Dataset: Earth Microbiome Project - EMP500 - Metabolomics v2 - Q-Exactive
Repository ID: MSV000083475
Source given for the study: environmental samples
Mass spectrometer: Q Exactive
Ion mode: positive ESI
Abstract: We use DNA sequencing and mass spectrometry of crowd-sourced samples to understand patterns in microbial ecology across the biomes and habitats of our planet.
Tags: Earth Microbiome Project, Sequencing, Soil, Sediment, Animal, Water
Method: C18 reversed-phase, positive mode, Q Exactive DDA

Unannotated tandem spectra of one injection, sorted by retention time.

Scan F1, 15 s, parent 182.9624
{68.982, 5%}
{86.993, 4%}
{105.003, 7%}
{116.988, 11%}
{134.999, 92%}
{144.983, 13%}
{153.009, 45%}
{162.994, 100%}
{172.978, 21%}

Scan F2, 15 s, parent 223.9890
{86.993, 7%}
{100.024, 8%}
{110.009, 10%}
{128.019, 56%}
{130.017, 9%}
{135.000, 6%}
{146.030, 8%}
{162.993, 9%}
{190.988, 35%}
{200.923, 85%}
{200.972, 16%}
{218.934, 55%}
{218.984, 100%}
{219.005, 6%}

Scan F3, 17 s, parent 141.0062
{58.954, 9%}
{74.097, 27%}
{75.100, 100%}
{80.948, 14%}
{82.945, 14%}
{115.092, 11%}
{117.990, 20%}
{136.001, 12%}

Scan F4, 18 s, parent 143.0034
{60.950, 32%}
{82.945, 32%}
{97.076, 7%}
{101.977, 9%}
{119.988, 100%}
{137.998, 81%}

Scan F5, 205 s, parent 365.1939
{86.097, 6%}
{91.055, 6%}
{102.061, 6%}
{192.021, 6%}
{199.166, 6%}
{229.824, 6%}
{347.183, 14%}
{365.192, 100%}

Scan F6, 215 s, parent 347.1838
{67.055, 6%}
{105.070, 9%}
{117.069, 5%}
{129.070, 6%}
{131.085, 9%}
{161.096, 7%}
{329.174, 9%}
{347.183, 100%}

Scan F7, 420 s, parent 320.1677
{81.070, 6%}
{87.044, 10%}
{95.085, 5%}
{97.104, 4%}
{105.069, 5%}
{119.086, 5%}
{125.897, 5%}
{126.945, 4%}
{142.179, 5%}
{189.163, 7%}
{190.167, 12%}
{302.219, 13%}
{320.168, 100%}

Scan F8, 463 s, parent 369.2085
{69.070, 6%}
{77.957, 6%}
{81.059, 6%}
{90.032, 6%}
{117.069, 6%}
{119.086, 6%}
{146.974, 13%}
{158.816, 7%}
{164.985, 8%}
{219.888, 8%}
{313.181, 8%}
{334.854, 9%}
{367.194, 13%}
{369.207, 100%}

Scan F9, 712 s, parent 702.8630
{90.977, 45%}
{158.964, 55%}
{226.952, 100%}
{294.939, 5%}
{362.927, 13%}

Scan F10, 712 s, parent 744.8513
{64.978, 47%}
{158.964, 5%}
{200.952, 100%}
{336.926, 24%}
{732.234, 4%}

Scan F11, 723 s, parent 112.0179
{70.942, 100%}
{88.952, 71%}
{89.002, 20%}
{98.007, 10%}
{106.963, 19%}

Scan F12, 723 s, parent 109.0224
{67.935, 100%}
{72.937, 5%}
{77.001, 7%}
{85.945, 6%}
{86.006, 54%}
{90.948, 4%}
{95.012, 5%}

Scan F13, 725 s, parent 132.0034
{62.929, 32%}
{72.937, 100%}
{88.004, 29%}
{89.002, 15%}
{90.903, 36%}
{90.948, 73%}
{97.009, 16%}
{98.007, 6%}
{99.003, 17%}
{108.914, 5%}
{108.958, 20%}
{113.964, 67%}
{115.964, 6%}
{121.966, 26%}
{122.019, 37%}

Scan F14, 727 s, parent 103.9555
{60.987, 5%}
{62.929, 35%}
{78.997, 15%}
{97.008, 100%}
{99.003, 8%}
